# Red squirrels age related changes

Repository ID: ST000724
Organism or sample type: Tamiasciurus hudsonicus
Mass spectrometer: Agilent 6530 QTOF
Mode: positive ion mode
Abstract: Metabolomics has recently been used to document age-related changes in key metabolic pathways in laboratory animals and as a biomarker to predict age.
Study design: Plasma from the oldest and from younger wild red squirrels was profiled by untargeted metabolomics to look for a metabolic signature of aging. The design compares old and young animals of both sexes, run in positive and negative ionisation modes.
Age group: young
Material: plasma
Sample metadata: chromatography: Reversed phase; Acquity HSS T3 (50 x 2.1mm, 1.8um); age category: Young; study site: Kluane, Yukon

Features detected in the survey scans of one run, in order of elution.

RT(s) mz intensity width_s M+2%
1373 886.554 1.8e4 18 -
1373 660.422 1.8e4 4 -
1373 295.195 1.7e4 3 -
1373 861.564 1.6e4 12 -
1373 354.194 1.4e4 4 40
1373 336.221 1.4e4 3 -
1373 730.462 7.9e3 4 -
1373 434.752 7.2e3 11 -
1373 379.217 7.1e3 4 -
1373 551.432 6.6e3 3 -
1373 433.747 6.4e3 10 -
1373 793.545 5.2e3 4 -
1373 942.554 5.2e3 18 -
1373 393.220 4.9e3 4 -
1373 352.193 4.7e3 4 -
1373 744.474 4.4e3 9 -
1373 307.263 3.5e3 4 -
1373 168.614 3.4e3 3 -
1373 379.273 3.4e3 3 -
1373 780.494 3.1e3 3 -
1373 471.340 2.9e3 3 -
1373 708.459 2.7e3 5 -
1373 408.308 2.7e3 2 -
1374 284.294 9.0e3 3 -
1374 867.552 5.8e3 7 -
1374 821.551 5.0e3 9 -
1374 766.500 3.4e3 3 -
1374 799.512 2.9e3 6 -
1374 795.531 2.6e3 5 -
1374 585.376 1.5e4 6 -
1374 409.330 7.2e3 3 -
1374 668.440 5.9e3 4 -
1374 917.557 4.5e3 15 -
1374 693.468 3.6e3 3 -
1374 800.508 3.1e3 5 -
1375 820.553 9.1e3 10 -
1375 438.773 5.6e3 5 -
1375 454.758 4.0e3 7 -
1375 865.047 3.0e3 3 -
1375 856.061 2.8e3 2 -
1376 446.764 1.3e4 3 -
1376 445.770 9.9e3 5 -
1376 455.758 6.4e3 12 -
1376 439.764 3.2e3 4 -
1376 883.046 3.2e3 4 75
1376 864.050 2.6e3 3 -
1376 712.450 1.5e4 7 -
1376 746.492 6.9e3 4 -
1376 443.763 5.0e3 8 -
1376 465.763 4.1e3 21 -
1376 891.037 3.2e3 4 96
1376 882.039 2.7e3 16 -
1377 786.525 7.4e3 5 -
1377 776.533 5.7e3 4 -
1377 802.533 4.7e3 4 -
1377 472.762 4.2e3 5 -
1377 445.267 3.9e3 5 -
1377 872.031 3.2e3 25 -
1377 870.028 2.7e3 8 -
1377 817.565 1.4e4 4 -
1377 735.521 9.5e3 3 -
1377 426.755 7.9e3 5 -
1377 692.484 7.5e3 4 -
1377 779.543 7.4e3 3 -
1377 545.387 6.7e3 7 -
1377 436.763 5.2e3 4 -
1377 547.384 4.4e3 3 -
1377 800.529 3.5e3 3 -
1377 686.450 3.3e3 7 -
1377 630.433 3.1e3 3 -
1377 437.270 3.0e3 6 -
1377 867.038 2.7e3 10 -
1377 889.022 2.7e3 14 -
1377 876.037 2.6e3 5 -
1378 310.310 1.8e4 3 -
1378 849.580 1.6e4 11 -
1378 647.469 1.5e4 3 -
1378 842.550 1.4e4 9 -
1378 726.465 1.3e4 3 -
1378 704.483 1.2e4 6 -
1378 866.553 1.1e4 11 -
1378 364.207 1.0e4 4 -
1378 578.408 8.3e3 4 22
1378 332.292 7.7e3 3 -
1378 378.206 7.4e3 4 -
1378 362.237 7.2e3 4 -
1378 706.487 6.7e3 4 -
1378 339.285 6.4e3 4 -
1378 740.458 4.2e3 3 -
1378 742.467 4.0e3 10 -
1378 384.206 3.7e3 4 -
1378 337.181 3.5e3 4 -
1378 729.472 3.3e3 2 -
1378 559.417 1.8e4 3 -
1378 515.391 1.8e4 3 -
1378 339.183 1.2e4 4 39
1378 715.473 1.1e4 6 -
1378 283.263 1.1e4 3 -
1378 796.516 9.4e3 5 65
1378 774.527 9.2e3 5 -
1378 383.313 5.5e3 4 -
1378 594.409 3.7e3 4 -
1378 367.215 3.6e3 4 -
1378 871.017 3.5e3 6 -
1378 368.202 3.4e3 3 -
1378 847.024 3.1e3 11 -
1378 616.399 2.9e3 3 -
1378 846.030 2.8e3 15 -
1378 868.036 2.8e3 8 -
1379 471.366 1.6e4 3 -
1379 427.338 9.3e3 3 -
1379 826.021 3.3e3 4 -
1379 850.016 3.2e3 6 -
1379 869.032 3.2e3 16 -
1379 773.536 3.1e3 3 -
1379 860.030 3.0e3 16 -
1379 770.497 2.8e3 8 -
1379 431.743 3.7e3 4 -
1379 853.027 3.5e3 10 -
1379 818.025 3.4e3 6 -
1379 758.512 2.7e3 5 -
1380 425.749 7.6e3 5 -
1380 750.470 9.3e3 6 -
1380 738.466 8.3e3 7 -
1380 705.489 4.7e3 6 -
1380 449.768 4.5e3 7 -
1381 728.485 1.6e4 6 -
1381 716.484 1.6e4 4 21
1381 315.230 3.7e3 2 -
1381 459.766 2.9e3 15 -
1381 472.766 2.6e3 8 -
1381 660.431 8.8e3 4 -
1381 805.552 5.1e3 3 -
1381 720.478 4.8e3 9 -
1382 884.579 1.3e4 7 -
1382 435.758 1.2e4 8 -
1382 436.758 6.6e3 10 -
1382 819.573 6.0e3 6 -
1382 911.543 5.5e3 6 -
1382 449.772 4.8e3 7 -
1382 458.765 4.0e3 9 -
1382 445.758 3.4e3 4 -
1382 450.772 3.2e3 11 -
1382 445.260 3.0e3 4 -
1382 659.461 2.7e3 4 -
1382 868.033 2.7e3 20 -
1383 862.582 1.4e4 6 -
1383 427.763 8.4e3 4 -
1383 885.565 7.2e3 13 -
1383 423.253 4.4e3 4 -
1383 840.027 3.2e3 9 -
1383 845.031 2.7e3 11 -
1383 859.019 2.7e3 7 -
1383 786.533 1.0e4 6 -
1383 423.747 8.3e3 8 -
1383 729.489 7.7e3 6 -
1383 809.535 7.2e3 4 -
1383 730.496 6.3e3 7 -
1383 740.489 6.3e3 6 -
1383 369.158 5.2e3 3 -
1383 852.034 4.6e3 20 -
1383 751.475 4.5e3 7 47
1383 424.744 4.3e3 8 -
1383 831.029 3.9e3 4 -
1383 810.028 3.1e3 4 -
1384 452.777 4.1e3 10 -
1384 419.313 4.0e3 2 -
1384 182.969 3.7e3 34 -
1384 868.554 1.4e4 10 -
1384 809.024 3.6e3 4 -
1384 844.035 3.2e3 27 -
1384 445.767 3.1e3 7 -
1384 830.018 2.8e3 12 -
1385 478.330 1.3e4 7 -
1385 461.324 3.5e3 3 -
1385 444.782 8.1e3 7 -
1385 569.429 5.5e3 3 -
1385 435.250 4.3e3 3 -
1385 873.030 4.1e3 13 -
1385 453.771 4.1e3 10 -
1385 850.028 2.6e3 20 -
1386 456.764 1.1e4 18 -
1386 877.589 1.0e4 9 -
1386 367.144 6.6e3 7 -
1386 457.764 6.5e3 19 -
1386 851.024 5.7e3 6 -
1386 347.294 4.2e3 2 -
1386 842.025 4.0e3 15 -
1386 688.472 3.7e3 7 -
1386 843.027 3.5e3 21 -
1386 465.757 3.1e3 7 -
1386 837.019 2.7e3 3 -
1386 693.457 2.6e3 4 -
1386 421.747 3.3e3 8 -
1386 808.023 3.2e3 4 -
1386 867.037 2.9e3 23 -
1387 427.763 1.2e4 7 -
1387 437.261 3.4e3 7 -
1387 833.017 2.8e3 8 -
1387 776.547 9.1e3 5 -
